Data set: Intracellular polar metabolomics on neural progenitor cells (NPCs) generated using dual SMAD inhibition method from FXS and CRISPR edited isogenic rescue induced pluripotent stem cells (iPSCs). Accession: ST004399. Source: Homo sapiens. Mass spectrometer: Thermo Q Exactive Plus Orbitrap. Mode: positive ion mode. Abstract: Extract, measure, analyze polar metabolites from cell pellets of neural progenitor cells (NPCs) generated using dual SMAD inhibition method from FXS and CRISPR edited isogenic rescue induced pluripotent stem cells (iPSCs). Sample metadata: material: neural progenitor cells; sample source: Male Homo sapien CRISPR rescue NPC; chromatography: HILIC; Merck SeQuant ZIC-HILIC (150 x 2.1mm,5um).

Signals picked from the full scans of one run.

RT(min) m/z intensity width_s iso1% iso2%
10.97 547.971 9.9e5 13 24 18
11.02 144.065 1.2e6 190 - -
11.06 125.071 1.4e6 6 - -
11.11 322.992 9.1e5 14 8 -
11.25 113.107 3.6e6 39 - -
11.28 74.097 6.1e6 24 - -
11.28 189.160 6.0e6 16 9 -
11.28 483.991 1.2e6 14 12 4
11.40 104.107 3.9e6 29 - -
11.44 74.097 6.3e6 10 - -
11.49 72.081 1.1e6 129 - -
11.52 113.107 3.0e6 7 - -
11.56 105.102 9.4e6 22 - -
11.56 74.097 5.5e6 4 - -
11.59 88.076 1.1e7 16 - -
11.61 72.081 1.1e6 7 - -
11.64 118.086 1.1e7 144 - -
11.64 105.102 9.7e6 17 - -
11.83 405.009 1.1e6 13 11 -
11.93 131.118 1.2e6 27 - -
11.93 523.997 1.1e6 16 11 -
12.09 72.081 1.2e6 36 - -
12.14 105.102 1.0e7 16 - -
12.21 88.076 1.1e7 6 - -
12.29 104.119 1.4e6 26 - -
12.31 105.103 1.0e7 10 - -
12.36 74.097 6.3e6 14 - -
12.45 147.113 5.9e6 17 7 -
12.48 74.097 6.8e6 13 - -
12.48 84.081 2.2e6 19 7 -
12.50 322.076 2.6e7 12 13 2
12.50 367.134 1.0e7 10 14 2
12.50 344.058 6.9e6 13 11 3
12.50 130.086 4.1e6 17 6 -
12.50 304.066 3.8e6 12 14 2
12.50 276.071 1.3e6 12 12 -
12.50 665.129 1.2e6 10 27 -
12.50 286.055 1.1e6 12 13 -
12.53 104.071 9.9e5 205 - -
12.55 137.071 2.4e6 16 7 -
12.55 246.181 1.8e6 17 14 -
12.57 122.081 6.2e6 142 - -
12.67 105.102 9.9e6 12 - -
12.67 74.097 6.3e6 12 - -
12.77 104.118 1.7e6 12 - -
12.77 131.118 1.2e6 46 - -
12.79 88.076 1.1e7 20 - -
12.84 87.092 1.2e6 17 - -
12.84 131.118 1.1e6 9 - -
12.86 72.081 1.4e6 49 - -
12.98 74.097 7.4e6 12 - -
12.98 104.118 2.0e6 13 - -
13.01 175.119 4.5e7 22 6 -
13.03 87.092 1.4e6 13 - -
13.13 105.102 1.1e7 10 - -
13.15 104.118 2.1e6 53 - -
13.17 72.081 1.7e6 13 - -
13.17 124.087 1.3e6 216 - -
13.27 112.087 1.4e6 33 - -
13.37 88.076 1.1e7 6 - -
13.39 74.097 7.8e6 23 - -
13.41 88.076 1.2e7 32 - -
13.41 113.108 4.6e6 144 - -
13.41 72.081 1.7e6 14 - -
13.41 131.118 1.1e6 9 - -
13.41 111.092 8.5e5 48 - -
13.44 105.102 1.1e7 7 - -
13.44 144.065 1.1e6 199 - -
13.53 105.103 1.0e7 7 - -
13.53 122.081 5.3e6 23 - -
13.53 87.092 1.4e6 88 - -
13.58 74.097 6.9e6 6 - -
13.70 131.118 1.2e6 12 - -
13.80 72.081 1.7e6 13 - -
13.82 105.102 1.0e7 10 - -
13.85 74.097 7.7e6 13 - -
13.99 88.076 1.1e7 13 - -
13.99 105.102 1.0e7 12 - -
14.04 74.097 7.5e6 9 - -
14.06 104.119 1.9e6 14 - -
14.16 105.102 1.0e7 7 - -
14.16 115.123 8.5e5 7 - -
14.18 88.076 1.1e7 9 - -
14.23 105.102 9.9e6 7 - -
14.30 104.118 2.0e6 9 - -
14.33 74.097 8.1e6 26 - -
14.42 104.119 1.9e6 17 - -
14.42 144.982 8.9e5 6 - -
14.52 113.108 4.4e6 36 - -
14.66 88.076 1.1e7 12 - -
14.66 105.102 9.9e6 6 - -
14.66 144.982 1.4e6 6 - -
14.81 104.119 1.9e6 16 - -
14.81 72.081 1.9e6 38 - -
14.81 115.123 8.9e5 38 - -
14.83 105.102 9.8e6 12 - -
14.83 74.097 8.1e6 17 - -
14.91 131.118 1.1e6 22 - -
14.95 74.097 8.4e6 13 - -
14.95 115.123 8.8e5 7 - -
14.98 72.081 2.0e6 32 - -
15.07 144.982 1.8e6 65 5 44
15.07 131.118 1.1e6 9 - -
15.10 105.102 9.7e6 10 - -
15.12 115.123 8.4e5 10 - -
15.19 74.097 8.1e6 14 - -
15.22 115.123 9.5e5 9 - -
15.27 104.118 1.8e6 27 - -
15.29 131.118 1.1e6 13 - -
15.41 88.076 1.2e7 19 - -
15.53 105.102 9.7e6 16 - -
15.55 131.118 1.3e6 20 - -
15.55 115.123 9.2e5 27 - -
15.63 104.118 1.7e6 22 - -
15.70 113.107 5.3e6 110 - -
15.77 105.102 9.5e6 7 - -
15.77 131.118 1.1e6 14 - -
15.91 74.097 8.9e6 6 - -
15.91 122.081 5.6e6 143 - -
16.01 105.102 9.5e6 27 - -
16.04 115.123 9.7e5 27 - -
16.23 131.118 1.1e6 30 - -
16.28 74.097 8.7e6 17 - -
16.30 88.076 1.1e7 12 - -
16.42 104.118 2.2e6 23 - -
16.42 87.092 1.6e6 114 - -
